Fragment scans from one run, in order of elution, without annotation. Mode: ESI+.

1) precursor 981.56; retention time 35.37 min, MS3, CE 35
strong (>30%): 418.197 539.518 717.158
medium (5-30%): 852.546

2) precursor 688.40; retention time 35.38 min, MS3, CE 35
strong (>30%): 212.820 377.781 541.405 559.456 596.643
medium (5-30%): 276.214 487.485 625.639

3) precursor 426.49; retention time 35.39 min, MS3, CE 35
strong (>30%): 156.003 227.052 356.185 397.351 417.549
medium (5-30%): 199.108 266.073 267.106 284.100 357.207 403.549 418.335
weak (<5%): 157.023 200.210 228.232 248.078 249.235 358.242 393.375 398.433 408.640

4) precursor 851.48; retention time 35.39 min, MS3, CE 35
strong (>30%): 696.462 833.509
medium (5-30%): 455.051 455.667 466.857 496.469 540.257 566.392 567.746 568.400 579.131 583.477 625.478 660.819 668.265 678.429 679.362 714.481 815.501 816.740 834.304
weak (<5%): 697.687

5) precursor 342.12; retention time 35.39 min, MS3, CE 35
strong (>30%): 324.183
medium (5-30%): 132.035 223.146
weak (<5%): 296.195

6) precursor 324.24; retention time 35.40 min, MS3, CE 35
strong (>30%): 296.272
medium (5-30%): 144.086 153.144 181.094 223.166
weak (<5%): 167.144 176.987 210.967 221.237 306.368

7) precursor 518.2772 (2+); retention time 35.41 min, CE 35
strong (>30%): 426.324
medium (5-30%): 851.533

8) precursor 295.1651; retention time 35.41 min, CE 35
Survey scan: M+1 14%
strong (>30%): 135.996 278.115
medium (5-30%): 249.118 250.197 277.145
weak (<5%): 119.002

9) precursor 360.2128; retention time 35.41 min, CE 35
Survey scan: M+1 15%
strong (>30%): 223.094 324.207 342.152
medium (5-30%): 156.097 228.170 229.137 241.151 243.214
weak (<5%): 132.060 195.087 210.943

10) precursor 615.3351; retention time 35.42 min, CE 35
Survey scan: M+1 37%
strong (>30%): 431.259
medium (5-30%): 498.333 597.440
weak (<5%): 314.266 413.241 480.296

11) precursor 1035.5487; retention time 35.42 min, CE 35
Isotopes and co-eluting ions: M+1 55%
strong (>30%): 639.440 696.512 752.398 851.511 880.493 1017.513
medium (5-30%): 356.235 397.315 455.263 540.381 568.382 611.434 621.310 625.487 707.491 724.394 767.514 852.603 862.514 863.440 989.682 1018.590

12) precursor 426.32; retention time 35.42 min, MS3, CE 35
strong (>30%): 227.107 356.219 417.428
medium (5-30%): 155.962 199.172 247.953 266.590 267.265 284.093 397.238 403.232 408.394
weak (<5%): 249.046 395.501 403.861

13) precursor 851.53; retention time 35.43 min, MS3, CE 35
strong (>30%): 565.901 568.252 625.451 696.412 833.379
medium (5-30%): 248.878 284.226 356.123 358.261 397.371 455.288 467.048 496.483 579.352 668.568 678.411 679.471 714.432 805.444 806.419 815.561 834.632

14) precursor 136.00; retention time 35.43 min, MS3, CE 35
strong (>30%): 119.006
medium (5-30%): 90.941
weak (<5%): 117.986

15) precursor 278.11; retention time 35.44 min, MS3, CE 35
strong (>30%): 250.164
medium (5-30%): 120.949 146.931 232.081 260.142
weak (<5%): 129.904 236.209

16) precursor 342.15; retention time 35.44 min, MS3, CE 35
strong (>30%): 324.277
medium (5-30%): 132.063 223.196
weak (<5%): 296.280

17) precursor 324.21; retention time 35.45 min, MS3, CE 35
strong (>30%): 296.240
medium (5-30%): 143.905 153.168 167.268 181.210 211.156 212.180 223.050
weak (<5%): 166.496 278.110 306.120

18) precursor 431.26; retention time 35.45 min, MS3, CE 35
strong (>30%): 229.035 296.087 314.123 413.204
medium (5-30%): 183.055 185.099 217.033 247.104 332.175 334.104 344.229 385.213
weak (<5%): 167.040 211.055 316.061 395.177

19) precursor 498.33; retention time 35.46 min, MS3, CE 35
strong (>30%): 385.284 470.246 480.310
medium (5-30%): 296.239 314.124 383.174 391.189 409.338 452.335 462.153
weak (<5%): 185.265

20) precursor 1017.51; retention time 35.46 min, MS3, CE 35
strong (>30%): 870.315 918.495 973.630 999.662
medium (5-30%): 427.607 568.573 639.719 681.409 734.510 752.403 789.490 791.605 815.412 833.769 844.692 846.531 862.653 904.659 906.759 971.626 989.756 1000.627

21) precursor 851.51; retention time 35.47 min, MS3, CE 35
strong (>30%): 568.501 585.534 625.427 678.251 696.529 833.397
medium (5-30%): 338.316 356.136 356.969 379.196 427.309 442.368 455.416 469.783 470.765 540.470 548.215 566.160 668.649 714.376 772.407 834.720

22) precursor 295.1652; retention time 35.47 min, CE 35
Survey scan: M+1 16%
strong (>30%): 135.966 278.167
medium (5-30%): 249.117 250.134 277.156
weak (<5%): 118.993

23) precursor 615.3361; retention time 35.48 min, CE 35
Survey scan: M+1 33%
strong (>30%): 431.256
medium (5-30%): 498.230 597.359
weak (<5%): 314.216 413.243 480.216

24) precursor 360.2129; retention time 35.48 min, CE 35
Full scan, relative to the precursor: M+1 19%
strong (>30%): 223.120 243.128 324.314 342.135
medium (5-30%): 131.969 156.180 228.134 229.031 241.141
weak (<5%): 195.109 210.962 215.228

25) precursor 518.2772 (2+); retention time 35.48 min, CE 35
strong (>30%): 426.314
medium (5-30%): 851.501
weak (<5%): 500.357 639.377

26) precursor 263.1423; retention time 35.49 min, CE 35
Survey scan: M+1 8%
strong (>30%): 103.874 245.105
medium (5-30%): 116.031 131.831 206.168 215.189 217.043 244.197 246.065
weak (<5%): 198.235 205.161

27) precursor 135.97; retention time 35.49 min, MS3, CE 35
strong (>30%): 118.997
weak (<5%): 90.947

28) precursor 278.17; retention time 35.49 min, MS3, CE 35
strong (>30%): 250.076
medium (5-30%): 121.017 232.195 236.136 260.060
weak (<5%): 130.034 146.933

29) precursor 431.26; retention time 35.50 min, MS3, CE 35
strong (>30%): 229.055 296.163 314.214 413.217
medium (5-30%): 167.069 183.082 185.104 210.952 216.986 247.102 316.160 332.242 334.211 344.168 385.280
weak (<5%): 326.199 395.181

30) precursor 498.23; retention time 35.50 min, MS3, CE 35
strong (>30%): 385.326 470.372 480.309
medium (5-30%): 296.096 314.153 391.398 462.308
weak (<5%): 383.090 401.358 428.913 434.285 452.538

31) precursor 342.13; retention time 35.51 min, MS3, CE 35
strong (>30%): 324.185
medium (5-30%): 132.031 223.167
weak (<5%): 243.052

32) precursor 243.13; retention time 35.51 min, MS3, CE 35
strong (>30%): 215.077
weak (<5%): 85.842 197.184

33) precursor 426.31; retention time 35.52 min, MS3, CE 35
strong (>30%): 155.945 227.139 356.225 417.484
medium (5-30%): 199.123 266.307 267.309 284.120 395.059 397.350 403.601
weak (<5%): 211.242 223.094 248.136 248.981 296.335 340.217 341.303 352.370 408.255 408.929 418.223

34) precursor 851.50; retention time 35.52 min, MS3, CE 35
strong (>30%): 455.301 696.300 833.556
medium (5-30%): 249.207 285.656 393.361 425.418 466.328 540.279 549.274 566.600 568.502 583.450 585.611 600.326 660.648 696.916 714.658 754.371 805.573 815.433 816.570

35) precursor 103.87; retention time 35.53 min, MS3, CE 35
strong (>30%): 55.815
weak (<5%): 62.824

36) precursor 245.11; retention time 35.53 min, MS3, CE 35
strong (>30%): 217.180
medium (5-30%): 133.006 155.004 170.148 172.030 182.038 197.048 199.103 216.490 228.103
weak (<5%): 63.774 129.948 184.087 198.014 200.408 203.045 227.039

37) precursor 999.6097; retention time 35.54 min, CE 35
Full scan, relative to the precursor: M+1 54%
strong (>30%): 869.433 970.428
medium (5-30%): 369.201 386.305 598.555 601.481 607.242 663.460 688.658 732.568 756.027 764.518 818.452 823.608 834.133 851.456 857.033 935.712 952.673 981.865 982.932 983.812

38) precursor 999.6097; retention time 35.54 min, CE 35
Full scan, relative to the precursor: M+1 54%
strong (>30%): 869.489 970.598 983.501
medium (5-30%): 386.279 646.623 663.457 733.529 823.478 851.510 870.493 982.497
weak (<5%): 404.409 455.346 659.548 732.802 784.776 900.206 913.500 954.390 964.896 965.888 971.687

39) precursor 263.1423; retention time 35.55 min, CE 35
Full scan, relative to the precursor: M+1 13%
strong (>30%): 103.956 245.055
medium (5-30%): 116.036 131.831 204.959 206.076 215.197 217.154 244.218 246.104
weak (<5%): 119.934

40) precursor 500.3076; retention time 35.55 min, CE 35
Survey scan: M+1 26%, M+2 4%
strong (>30%): 217.097 218.101
medium (5-30%): 219.138 316.270 317.192 318.298 483.329 484.356
weak (<5%): 199.171 285.202 382.304 383.421 389.332 492.536

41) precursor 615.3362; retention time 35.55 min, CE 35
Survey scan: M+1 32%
strong (>30%): 431.348
medium (5-30%): 498.330 597.345
weak (<5%): 314.194 413.232 442.084 480.179

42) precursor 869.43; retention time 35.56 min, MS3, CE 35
strong (>30%): 629.676 851.462 852.609
medium (5-30%): 310.177 602.530 699.536 839.486

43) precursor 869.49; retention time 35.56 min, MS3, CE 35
strong (>30%): 515.301 532.382 601.420 839.648 851.560 852.481
medium (5-30%): 255.524 272.219 278.255 324.034 435.596 552.548 553.271 581.355 598.388 619.062 654.625 771.782 790.401 797.428 816.527 834.312

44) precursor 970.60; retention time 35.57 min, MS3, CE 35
strong (>30%): 277.827 382.361 491.696 778.807 839.719 940.727 953.493
medium (5-30%): 341.278 368.349 473.147 515.429 571.710 637.520 715.251 759.383 793.241 821.745 840.740 935.553 952.661

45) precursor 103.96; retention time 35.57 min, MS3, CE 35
strong (>30%): 55.952

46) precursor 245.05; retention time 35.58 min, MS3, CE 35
strong (>30%): 217.117
medium (5-30%): 133.206 198.141 199.205 200.147 227.339
weak (<5%): 171.187 172.143 182.154 183.883 188.255 197.212 201.199 228.136

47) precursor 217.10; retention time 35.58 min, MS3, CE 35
strong (>30%): 69.938 199.106
medium (5-30%): 116.080
weak (<5%): 67.947 120.065 152.993

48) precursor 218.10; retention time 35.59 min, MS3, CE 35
strong (>30%): 70.842 200.141
medium (5-30%): 69.874 116.011 117.060 199.525
weak (<5%): 84.963 130.008 174.090

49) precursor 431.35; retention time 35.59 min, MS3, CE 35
strong (>30%): 229.096 296.216 314.167 344.263 413.238
medium (5-30%): 183.056 185.026 217.035 247.049 316.161 332.205 334.326 385.311
weak (<5%): 157.134 167.033 211.019 326.141 395.173

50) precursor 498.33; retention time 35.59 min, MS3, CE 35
strong (>30%): 385.137 470.206 480.310
medium (5-30%): 296.081 314.290 383.351 391.056 462.368
weak (<5%): 229.065 321.069 452.250

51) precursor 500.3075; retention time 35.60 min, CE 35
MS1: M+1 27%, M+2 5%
strong (>30%): 217.074
medium (5-30%): 316.247 482.339
weak (<5%): 199.102 284.161 381.227

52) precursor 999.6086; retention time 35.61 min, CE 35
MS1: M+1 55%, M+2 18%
strong (>30%): 869.452
medium (5-30%): 386.259 500.303 508.354 646.384 663.441 732.594 733.422 750.547 823.681 851.488 852.570 870.544 965.699 970.528 982.602 983.566
weak (<5%): 455.157 549.229 953.383 971.241 971.848

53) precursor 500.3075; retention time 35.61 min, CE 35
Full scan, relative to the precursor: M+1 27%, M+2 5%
strong (>30%): 217.083 218.087 219.151 484.347
medium (5-30%): 316.194 317.161 318.215 493.006
weak (<5%): 185.181 199.020 241.118 284.096 285.035 286.071 355.306 359.325 361.226 382.251 383.246 389.230 483.399 493.910

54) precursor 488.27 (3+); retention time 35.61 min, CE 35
strong (>30%): 426.889 470.331 639.736
medium (5-30%): 201.230 229.068 246.216 357.214 371.285 399.286 442.598 471.362 640.614
weak (<5%): 185.031 228.204 241.989 244.213 262.046 318.300 325.933 339.246 375.214 469.714

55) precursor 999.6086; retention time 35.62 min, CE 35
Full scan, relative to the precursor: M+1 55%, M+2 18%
strong (>30%): 870.325 971.442 983.527
medium (5-30%): 386.289 625.868 647.483 664.503 733.400 734.495 757.481 824.421 852.498 871.503 887.615 959.633 972.357 984.530
weak (<5%): 624.581 851.583 886.571 981.019 989.766

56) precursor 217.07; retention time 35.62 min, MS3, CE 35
strong (>30%): 69.948 199.068
medium (5-30%): 116.023
weak (<5%): 130.082 170.985

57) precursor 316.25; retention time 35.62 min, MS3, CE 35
strong (>30%): 197.109 217.165 298.274
medium (5-30%): 169.122 229.142
weak (<5%): 119.914

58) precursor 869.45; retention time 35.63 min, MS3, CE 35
strong (>30%): 515.451 532.366 619.628 839.606 851.567
medium (5-30%): 375.079 562.567 564.587 575.429 598.531 601.463 602.695 821.489

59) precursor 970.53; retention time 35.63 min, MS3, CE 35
strong (>30%): 704.014 839.575 935.716 940.421 952.581
medium (5-30%): 344.041 385.833 514.093 663.092 664.179 720.499 918.316 923.768 953.516

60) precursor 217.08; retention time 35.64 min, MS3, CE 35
strong (>30%): 69.968 199.112
medium (5-30%): 115.932 171.103
weak (<5%): 119.987

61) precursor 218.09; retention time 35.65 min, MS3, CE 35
strong (>30%): 71.045 200.097
medium (5-30%): 70.065 116.020 117.082 174.075

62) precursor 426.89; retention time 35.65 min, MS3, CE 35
strong (>30%): 169.214 371.777 411.458 420.554
medium (5-30%): 184.219 197.066 198.181 209.124 226.168 253.355 257.014 343.110 363.896 377.712 388.798 397.879 405.282 406.059 415.282
weak (<5%): 325.243 356.005 365.901

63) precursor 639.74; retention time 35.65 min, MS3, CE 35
strong (>30%): 311.227 439.357 513.535 541.386 556.967 566.081 596.503 621.674 630.973
medium (5-30%): 226.086 243.126 294.331 455.378 532.879 533.951 548.417 582.325 590.010 590.907 591.568 608.534 622.603

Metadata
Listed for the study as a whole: food metagenome, blank sample
Instrument: LTQ-FT (Thermo Fisher Scientific)
Sample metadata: organism: food metagenome; food: Natto
Project: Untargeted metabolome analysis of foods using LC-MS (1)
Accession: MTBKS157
